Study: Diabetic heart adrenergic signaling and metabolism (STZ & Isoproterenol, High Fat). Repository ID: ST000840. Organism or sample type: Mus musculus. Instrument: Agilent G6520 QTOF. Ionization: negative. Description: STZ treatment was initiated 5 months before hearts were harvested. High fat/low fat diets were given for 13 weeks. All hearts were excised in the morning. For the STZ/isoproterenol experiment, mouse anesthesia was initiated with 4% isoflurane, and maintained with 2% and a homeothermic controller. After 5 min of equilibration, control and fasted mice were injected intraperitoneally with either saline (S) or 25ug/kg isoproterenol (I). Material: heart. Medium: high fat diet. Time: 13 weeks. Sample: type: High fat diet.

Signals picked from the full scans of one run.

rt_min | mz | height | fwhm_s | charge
1.54 | 627.510 | 5.3e3 | 42 | -
1.59 | 626.507 | 1.2e4 | 39 | -
1.61 | 628.509 | 6.1e3 | 45 | -
1.89 | 626.326 | 4.8e4 | 19 | 1
1.89 | 628.314 | 3.7e4 | 16 | 1
1.89 | 554.321 | 3.7e4 | 18 | 1
1.89 | 556.305 | 3.3e4 | 16 | 1
1.89 | 580.319 | 2.2e4 | 18 | 1
1.89 | 409.222 | 1.6e4 | 17 | -
1.89 | 582.338 | 1.2e4 | 9 | 1
1.89 | 435.237 | 1.0e4 | 16 | 1
1.89 | 433.223 | 8.5e3 | 16 | -
1.89 | 566.305 | 5.2e3 | 18 | 1
1.91 | 602.300 | 3.9e4 | 19 | 1
1.91 | 578.310 | 2.5e4 | 20 | 1
1.91 | 481.221 | 1.5e4 | 17 | 1
1.91 | 552.295 | 1.3e4 | 20 | -
1.91 | 480.293 | 9.0e3 | 19 | -
1.91 | 457.222 | 8.4e3 | 17 | 1
1.91 | 627.509 | 7.4e3 | 14 | -
1.92 | 995.982 | 2.9e4 | 18 | 1
1.92 | 530.285 | 2.1e4 | 23 | 1
1.92 | 437.245 | 1.3e4 | 14 | 1
1.92 | 628.506 | 8.2e3 | 17 | 1
1.92 | 528.291 | 6.6e3 | 21 | -
1.92 | 727.972 | 5.4e3 | 19 | 1
1.92 | 513.211 | 5.1e3 | 18 | 1
1.94 | 598.295 | 9.7e3 | 18 | 1
1.94 | 558.309 | 8.0e3 | 18 | -
1.94 | 310.215 | 5.6e3 | 12 | -
1.96 | 277.111 | 1.3e4 | 19 | 1
1.96 | 307.252 | 1.0e4 | 15 | -
1.96 | 305.236 | 6.7e3 | 15 | 1
1.96 | 541.348 | 6.4e3 | 15 | -
1.96 | 553.297 | 5.0e3 | 23 | -
1.97 | 327.221 | 2.1e4 | 16 | 1
1.99 | 283.252 | 4.6e4 | 16 | 1
1.99 | 413.276 | 3.3e4 | 18 | 1
1.99 | 309.212 | 2.3e4 | 15 | -
1.99 | 309.264 | 1.7e4 | 16 | -
1.99 | 590.533 | 1.4e4 | 16 | 1
1.99 | 227.192 | 5.2e3 | 15 | 1
2.01 | 281.238 | 2.6e5 | 16 | 1
2.01 | 415.291 | 5.1e4 | 19 | 1
2.01 | 121.035 | 2.3e4 | 15 | 1
2.01 | 389.264 | 1.9e4 | 17 | 1
2.01 | 331.252 | 1.4e4 | 16 | 1
2.01 | 303.221 | 1.4e4 | 16 | 1
2.01 | 463.288 | 9.5e3 | 18 | 1
2.01 | 239.228 | 7.5e3 | 15 | 1
2.01 | 654.537 | 6.0e3 | 17 | -
2.01 | 311.226 | 5.9e3 | 16 | 1
2.02 | 59.011 | 3.5e4 | 19 | -
2.02 | 329.237 | 2.3e4 | 14 | 1
2.02 | 445.173 | 1.2e4 | 19 | 1
2.02 | 285.212 | 1.1e4 | 14 | 1
2.02 | 253.207 | 6.1e3 | 15 | 1
2.04 | 461.274 | 1.6e4 | 19 | 1
2.04 | 336.315 | 1.3e4 | 12 | -
2.04 | 473.204 | 5.6e3 | 19 | 1
2.06 | 255.223 | 1.5e5 | 15 | 1
2.06 | 618.563 | 5.8e3 | 15 | 1
2.09 | 279.222 | 2.1e5 | 16 | 1
2.09 | 461.342 | 1.2e4 | 10 | 1
2.11 | 223.020 | 1.4e4 | 9 | 1
2.11 | 405.142 | 1.1e4 | 14 | 1
2.11 | 239.050 | 8.7e3 | 8 | 1
2.11 | 165.034 | 8.0e3 | 9 | -
2.11 | 650.553 | 7.6e3 | 11 | -
2.11 | 641.551 | 7.5e3 | 10 | -
2.11 | 297.036 | 7.4e3 | 8 | 1
2.11 | 727.527 | 6.8e3 | 7 | 1
2.11 | 311.280 | 6.1e3 | 12 | 1
2.11 | 337.310 | 5.1e3 | 12 | 1
2.12 | 652.507 | 9.5e3 | 5 | -
2.12 | 445.350 | 5.3e3 | 9 | -
2.14 | 848.476 | 6.1e3 | 8 | 1
2.16 | 790.516 | 3.0e5 | 9 | 1
2.16 | 626.509 | 5.4e4 | 7 | -
2.16 | 391.247 | 3.1e4 | 24 | 1
2.16 | 703.486 | 2.8e4 | 6 | 1
2.16 | 393.256 | 1.9e4 | 10 | 1
2.16 | 258.064 | 1.3e4 | 11 | 1
2.16 | 793.550 | 1.1e4 | 7 | -
2.16 | 365.233 | 8.9e3 | 10 | 1
2.16 | 821.601 | 6.2e3 | 9 | -
2.17 | 670.568 | 1.7e4 | 15 | 1
2.17 | 577.325 | 1.6e4 | 15 | -
2.19 | 629.460 | 5.2e4 | 7 | 1
2.19 | 731.514 | 5.7e3 | 11 | 1
2.19 | 421.290 | 5.0e3 | 11 | 1
2.20 | 627.459 | 1.2e5 | 6 | -
2.20 | 279.030 | 1.4e4 | 14 | 1
2.20 | 579.327 | 8.7e3 | 9 | -
2.22 | 656.491 | 6.2e4 | 4 | 1
2.24 | 653.472 | 3.5e5 | 10 | 1
2.29 | 134.888 | 7.2e3 | 11 | -
2.30 | 682.565 | 5.6e4 | 14 | -
2.30 | 684.574 | 3.9e4 | 15 | 1
2.30 | 679.507 | 2.1e4 | 10 | 1
2.30 | 982.963 | 2.1e4 | 15 | 1
2.30 | 709.921 | 5.2e3 | 15 | 1
2.32 | 955.945 | 4.9e5 | 15 | 1
2.32 | 681.500 | 4.3e4 | 9 | -
2.32 | 683.554 | 2.9e4 | 12 | -
2.32 | 119.030 | 1.7e4 | 25 | 1
2.32 | 658.549 | 1.5e4 | 8 | 1
2.34 | 441.118 | 2.8e4 | 10 | 1
2.34 | 614.510 | 1.6e4 | 9 | 1
2.34 | 642.540 | 7.0e3 | 11 | 1
2.34 | 211.071 | 5.3e3 | 8 | -
2.35 | 264.150 | 5.5e4 | 6 | 1
2.37 | 530.286 | 1.2e5 | 11 | 1
2.37 | 313.087 | 5.0e4 | 5 | 1
2.37 | 277.112 | 1.9e4 | 5 | -
2.37 | 355.098 | 1.1e4 | 5 | -
2.37 | 514.289 | 8.5e3 | 7 | 1
2.37 | 592.345 | 5.0e3 | 5 | 2
2.39 | 552.294 | 6.3e4 | 7 | 1
2.39 | 528.292 | 2.8e4 | 7 | 1
2.39 | 121.035 | 2.7e4 | 5 | -
2.39 | 327.221 | 1.1e4 | 7 | 1
2.39 | 1193.644 | 5.5e3 | 4 | 1
2.40 | 626.328 | 4.1e5 | 5 | 1
2.40 | 580.340 | 1.7e5 | 6 | 1
2.40 | 578.325 | 1.5e5 | 5 | 1
2.40 | 629.331 | 4.1e4 | 5 | -
2.40 | 481.222 | 2.5e4 | 5 | 1
2.40 | 506.308 | 2.3e4 | 8 | 1
2.40 | 504.294 | 2.1e4 | 8 | 1
2.40 | 598.298 | 1.9e4 | 5 | 1
2.40 | 1121.643 | 1.3e4 | 7 | 1
2.40 | 457.221 | 1.2e4 | 7 | 1
2.40 | 1149.674 | 1.0e4 | 4 | 1
2.40 | 1125.654 | 1.0e4 | 8 | -
2.40 | 513.211 | 8.5e3 | 5 | -
2.40 | 303.222 | 8.0e3 | 6 | -
2.40 | 976.544 | 6.7e3 | 5 | 1
2.40 | 1099.629 | 6.2e3 | 8 | -
2.40 | 574.297 | 5.9e3 | 7 | -
2.40 | 542.311 | 5.9e3 | 9 | -
2.42 | 790.516 | 2.9e5 | 8 | 1
2.42 | 435.237 | 3.0e4 | 8 | 1
2.42 | 538.334 | 2.0e4 | 7 | 1
2.42 | 433.222 | 1.4e4 | 7 | 1
2.42 | 1101.659 | 6.5e3 | 6 | 1
2.42 | 1004.571 | 6.0e3 | 7 | 1
2.42 | 1075.652 | 6.0e3 | 5 | 1
2.42 | 459.235 | 5.5e3 | 11 | 1
2.42 | 461.252 | 5.5e3 | 6 | 1
2.42 | 1103.682 | 5.2e3 | 6 | 1
2.42 | 1073.632 | 5.0e3 | 6 | -
2.42 | 608.359 | 5.0e3 | 5 | -
2.44 | 582.359 | 5.4e5 | 7 | 1
2.44 | 554.329 | 5.1e5 | 7 | 1
2.44 | 556.311 | 1.3e5 | 8 | 1
2.44 | 480.294 | 7.9e4 | 8 | 1
2.44 | 508.324 | 7.7e4 | 9 | 1
2.44 | 409.222 | 5.5e4 | 9 | 1
2.44 | 1077.672 | 1.8e4 | 6 | 1
2.44 | 494.309 | 1.4e4 | 9 | -
2.44 | 568.343 | 1.1e4 | 7 | 1
2.44 | 1049.639 | 8.4e3 | 5 | 1
2.44 | 180.011 | 5.4e3 | 10 | 1
2.44 | 496.265 | 5.4e3 | 10 | -
2.45 | 584.345 | 1.1e5 | 9 | 1
2.45 | 437.253 | 6.7e4 | 9 | 1
2.45 | 463.268 | 1.7e4 | 9 | -
2.45 | 522.339 | 1.2e4 | 9 | 1
2.45 | 464.279 | 9.5e3 | 5 | 1
2.45 | 1105.706 | 8.6e3 | 7 | 1
2.45 | 152.989 | 7.5e3 | 9 | -
2.45 | 904.542 | 7.0e3 | 7 | 1
2.45 | 946.588 | 5.8e3 | 7 | 1
2.47 | 560.314 | 3.4e4 | 13 | 1
2.47 | 932.572 | 1.7e4 | 7 | 1
2.47 | 1053.633 | 1.0e4 | 8 | 1
2.47 | 960.602 | 1.0e4 | 7 | 1
2.47 | 1081.663 | 7.1e3 | 9 | 1
2.49 | 618.323 | 5.2e3 | 8 | 1
2.52 | 111.014 | 3.5e4 | 16 | 1
2.74 | 244.056 | 6.3e3 | 29 | 1
2.75 | 489.262 | 7.1e3 | 8 | 1
2.75 | 302.054 | 5.2e3 | 33 | -
2.77 | 279.028 | 7.5e4 | 27 | 1
2.79 | 979.988 | 1.3e5 | 87 | -
2.79 | 243.052 | 5.5e4 | 28 | -
2.84 | 582.219 | 2.0e4 | 12 | 1
2.87 | 1071.514 | 8.1e3 | 11 | 1
2.87 | 546.243 | 5.7e3 | 13 | 1
2.87 | 329.236 | 5.4e3 | 13 | 1
2.88 | 524.262 | 1.0e6 | 12 | 1
2.88 | 1049.533 | 4.2e4 | 9 | 1
2.88 | 327.221 | 3.5e4 | 12 | 1
2.88 | 528.289 | 2.1e4 | 13 | 1
2.90 | 522.245 | 7.5e3 | 15 | 1
2.92 | 1025.533 | 1.6e4 | 10 | 1
2.93 | 421.213 | 8.1e5 | 8 | 1
2.93 | 500.262 | 2.2e5 | 13 | 1
2.93 | 303.221 | 9.7e3 | 13 | 1
2.95 | 460.268 | 9.2e3 | 12 | 1
2.95 | 121.024 | 6.0e3 | 11 | 1
2.95 | 1001.534 | 5.3e3 | 11 | 1
2.97 | 1003.548 | 9.4e3 | 10 | 1
2.98 | 462.283 | 7.0e4 | 14 | 1
2.98 | 502.272 | 1.7e4 | 16 | 1
2.98 | 196.029 | 7.4e3 | 22 | 1
2.98 | 504.291 | 5.9e3 | 17 | 1
3.00 | 476.262 | 6.7e4 | 13 | 1
3.00 | 1005.564 | 1.0e4 | 11 | 1
3.02 | 478.278 | 1.8e5 | 14 | 1
3.02 | 436.268 | 1.1e5 | 14 | 1
3.02 | 368.964 | 2.3e4 | 8 | 1
3.02 | 307.183 | 5.6e3 | 9 | 1
3.03 | 207.060 | 5.6e3 | 85 | -
3.03 | 981.563 | 5.2e3 | 12 | 1
3.07 | 293.168 | 2.2e4 | 8 | 1
3.07 | 959.580 | 7.2e3 | 11 | 1
3.08 | 452.263 | 1.3e5 | 15 | 1
3.08 | 961.593 | 1.1e4 | 12 | 1
3.08 | 933.566 | 6.1e3 | 11 | 1
3.08 | 865.477 | 5.2e3 | 10 | 1
3.10 | 480.294 | 4.7e5 | 19 | 1
3.10 | 464.298 | 6.3e4 | 21 | -
3.10 | 283.253 | 2.0e4 | 22 | 1
3.10 | 309.163 | 7.8e3 | 9 | -
3.10 | 353.189 | 5.9e3 | 8 | 1
3.13 | 465.292 | 7.9e4 | 10 | 1
3.13 | 134.041 | 2.2e4 | 46 | 1
3.13 | 538.249 | 1.2e4 | 22 | 1
3.13 | 279.152 | 7.1e3 | 9 | 1
3.13 | 405.142 | 6.7e3 | 68 | 1
3.15 | 349.192 | 5.6e3 | 9 | 1
3.18 | 339.187 | 2.9e4 | 10 | 1
3.18 | 163.054 | 6.6e3 | 53 | 1
3.20 | 265.137 | 4.9e4 | 9 | 1
3.23 | 980.990 | 2.8e4 | 88 | -
3.27 | 325.172 | 9.2e4 | 10 | 1
3.27 | 817.477 | 1.3e4 | 13 | 1
3.27 | 207.129 | 8.9e3 | 11 | 1
3.35 | 311.157 | 1.0e5 | 11 | 1
3.38 | 242.068 | 8.2e3 | 39 | -
3.40 | 390.254 | 1.9e4 | 13 | 1
3.40 | 793.489 | 1.1e4 | 16 | 1
3.45 | 297.141 | 3.7e4 | 12 | 1
3.47 | 388.238 | 1.4e4 | 13 | 1
3.51 | 769.478 | 1.9e4 | 18 | 1
3.51 | 386.223 | 1.4e4 | 14 | 1
3.55 | 362.224 | 1.0e4 | 13 | -
3.55 | 819.494 | 9.9e3 | 22 | 1
3.63 | 113.019 | 6.0e3 | 75 | -
3.65 | 355.251 | 1.0e5 | 14 | 1
3.65 | 357.267 | 7.7e4 | 15 | 1
3.70 | 359.282 | 2.7e4 | 15 | 1
3.71 | 890.536 | 1.2e4 | 28 | -
3.73 | 130.081 | 9.2e4 | 36 | -
3.73 | 889.551 | 1.3e4 | 27 | -
3.76 | 327.221 | 3.5e6 | 18 | 1
3.76 | 331.252 | 1.3e6 | 19 | 1
3.76 | 333.265 | 1.1e5 | 18 | 1
3.76 | 891.535 | 6.0e3 | 30 | -
3.78 | 329.236 | 1.8e6 | 20 | 1
3.78 | 888.548 | 2.4e4 | 25 | -
3.78 | 131.084 | 7.0e3 | 38 | 1
3.80 | 385.185 | 6.1e3 | 14 | -
3.80 | 366.207 | 5.0e3 | 24 | -
3.81 | 507.280 | 3.1e4 | 18 | 1
3.81 | 325.205 | 1.7e4 | 19 | 1
3.81 | 511.309 | 7.5e3 | 18 | -
3.83 | 864.507 | 3.9e4 | 41 | 1
3.83 | 363.197 | 3.3e4 | 21 | 1
3.83 | 1156.761 | 1.5e4 | 16 | 1
3.83 | 367.221 | 9.5e3 | 24 | -
3.83 | 407.243 | 5.3e3 | 24 | 1
3.85 | 335.282 | 2.2e4 | 18 | 1
3.85 | 509.294 | 1.2e4 | 21 | 1
3.86 | 365.205 | 1.9e4 | 24 | -
3.86 | 319.251 | 5.9e3 | 19 | -
3.88 | 814.511 | 5.6e3 | 47 | -
3.95 | 305.237 | 9.1e5 | 20 | 1
3.95 | 259.233 | 9.9e3 | 19 | 1
3.96 | 303.222 | 3.7e6 | 19 | 1
3.96 | 1132.762 | 1.7e4 | 17 | 1
3.96 | 795.495 | 9.0e3 | 35 | 1
3.98 | 307.253 | 7.9e5 | 19 | 1
3.98 | 309.269 | 6.5e5 | 19 | 1
3.98 | 483.281 | 3.1e4 | 19 | 1
4.01 | 293.237 | 9.7e3 | 18 | -
4.01 | 323.283 | 7.5e3 | 20 | 1
4.01 | 181.063 | 7.3e3 | 75 | -
4.03 | 295.253 | 5.1e4 | 21 | 1
4.03 | 339.197 | 2.2e4 | 16 | 1
4.05 | 301.206 | 5.9e4 | 19 | 1
4.06 | 337.299 | 6.7e4 | 19 | 1
4.06 | 821.508 | 5.0e3 | 44 | -
4.11 | 281.238 | 9.2e6 | 20 | 1
4.11 | 1110.777 | 3.2e4 | 19 | 1
4.11 | 463.309 | 5.8e3 | 17 | -
4.13 | 179.048 | 2.7e4 | 30 | 1
4.13 | 461.296 | 2.3e4 | 17 | 1
4.13 | 297.266 | 1.7e4 | 15 | 1
4.13 | 377.223 | 1.0e4 | 22 | -
4.13 | 585.467 | 7.0e3 | 16 | 1
4.14 | 283.253 | 2.1e6 | 19 | 1
4.14 | 771.494 | 4.8e4 | 23 | 1
4.14 | 217.022 | 1.9e4 | 68 | 1
4.14 | 583.452 | 1.0e4 | 13 | 1
4.14 | 89.020 | 7.2e3 | 34 | -
4.14 | 317.210 | 7.0e3 | 12 | 1
4.14 | 768.522 | 5.1e3 | 22 | -
4.16 | 215.024 | 5.4e4 | 67 | -
4.16 | 793.513 | 8.6e3 | 27 | 1
4.18 | 279.223 | 1.0e7 | 16 | 1
4.18 | 311.282 | 5.1e4 | 24 | 1
4.18 | 1108.764 | 2.7e4 | 18 | 1
4.19 | 766.516 | 3.6e4 | 22 | 1
4.19 | 459.281 | 2.8e4 | 14 | 1
4.19 | 186.999 | 1.5e4 | 8 | -
4.19 | 1086.777 | 1.3e4 | 15 | 1
4.19 | 581.436 | 7.6e3 | 10 | 1
4.19 | 375.210 | 7.3e3 | 17 | 1
4.21 | 269.238 | 7.1e4 | 15 | 1
4.21 | 774.520 | 3.0e4 | 21 | 1
4.21 | 315.199 | 7.0e3 | 15 | 1
4.23 | 267.223 | 6.2e4 | 13 | 1
4.24 | 277.207 | 6.5e5 | 10 | 1
4.24 | 769.480 | 2.9e4 | 18 | 1
4.24 | 1084.764 | 2.3e4 | 11 | 1
4.24 | 557.438 | 5.3e3 | 9 | 1
4.26 | 255.223 | 6.6e6 | 9 | 1
4.26 | 351.208 | 1.2e4 | 8 | 1
4.26 | 1060.764 | 8.7e3 | 9 | 1
4.26 | 435.281 | 6.2e3 | 9 | -
4.26 | 797.509 | 5.7e3 | 24 | -
4.28 | 297.234 | 2.5e4 | 7 | -
4.28 | 1176.203 | 1.5e4 | 9 | 1
4.28 | 265.207 | 9.9e3 | 11 | 1
4.28 | 325.298 | 7.2e3 | 16 | -
4.29 | 253.208 | 1.1e6 | 9 | 1
4.31 | 241.208 | 6.0e4 | 9 | 1
4.31 | 347.246 | 6.7e3 | 14 | -
4.33 | 251.192 | 1.9e5 | 8 | 1
4.33 | 249.176 | 3.3e4 | 10 | 1
4.33 | 296.124 | 8.9e3 | 32 | -
4.33 | 296.221 | 6.5e3 | 12 | -
4.34 | 343.216 | 2.4e4 | 15 | 1
4.34 | 535.287 | 1.5e4 | 14 | 1
4.34 | 239.192 | 1.0e4 | 10 | 1
4.34 | 271.107 | 7.2e3 | 11 | -
4.38 | 555.255 | 1.1e4 | 14 | -
4.38 | 345.230 | 1.0e4 | 17 | -
4.38 | 512.290 | 5.7e3 | 17 | 1
4.41 | 227.193 | 5.1e5 | 12 | 1
4.41 | 116.066 | 4.5e5 | 30 | 1
4.41 | 365.330 | 1.6e4 | 20 | 1
4.43 | 367.093 | 1.9e4 | 73 | -
4.43 | 511.287 | 1.9e4 | 18 | -
4.43 | 269.204 | 1.3e4 | 13 | -
4.44 | 225.177 | 1.3e5 | 13 | 1
4.44 | 319.216 | 7.4e4 | 14 | 1
4.46 | 321.230 | 1.0e4 | 15 | 1
4.46 | 531.257 | 5.5e3 | 16 | 1
4.48 | 509.272 | 4.3e4 | 18 | 1
4.48 | 310.115 | 1.5e4 | 17 | -
4.48 | 237.176 | 8.4e3 | 14 | 1
4.48 | 366.096 | 5.1e3 | 73 | -
4.49 | 339.314 | 1.4e4 | 24 | -
4.49 | 293.201 | 1.0e4 | 21 | 1
4.51 | 405.142 | 1.0e4 | 41 | 1
4.54 | 223.161 | 4.9e4 | 14 | 1
4.54 | 267.188 | 1.1e4 | 12 | 1
4.58 | 213.177 | 7.6e3 | 15 | 1
4.61 | 507.256 | 3.8e4 | 19 | 1
4.64 | 188.013 | 1.0e4 | 81 | -
4.66 | 299.246 | 8.0e3 | 18 | 1
4.69 | 243.186 | 7.4e3 | 15 | 1
4.71 | 483.257 | 5.2e4 | 19 | 1
4.74 | 297.232 | 1.8e4 | 21 | 1
4.74 | 364.219 | 7.3e3 | 60 | -
4.74 | 299.077 | 5.1e3 | 65 | -
4.78 | 199.162 | 6.1e4 | 15 | 1
4.78 | 295.217 | 3.5e4 | 21 | 1
4.78 | 241.171 | 1.8e4 | 17 | 1
4.82 | 135.025 | 1.7e5 | 28 | 1
4.82 | 164.064 | 4.3e4 | 27 | 1
4.82 | 197.146 | 1.2e4 | 18 | 1
4.87 | 239.155 | 1.8e4 | 17 | 1
4.91 | 203.074 | 1.9e4 | 21 | -
4.96 | 745.480 | 7.2e4 | 25 | 1
4.96 | 282.074 | 8.3e3 | 32 | -
4.96 | 773.508 | 7.6e3 | 33 | -
5.01 | 284.105 | 5.0e3 | 62 | -
5.02 | 130.056 | 5.1e4 | 73 | -
5.06 | 88.036 | 5.7e4 | 74 | -
5.06 | 293.167 | 1.4e4 | 18 | 1
5.06 | 771.495 | 1.3e4 | 39 | 1
5.07 | 283.103 | 3.8e4 | 67 | -
5.09 | 112.046 | 9.6e3 | 72 | 1
5.09 | 472.163 | 9.0e3 | 58 | -
5.11 | 271.217 | 5.4e3 | 34 | 1
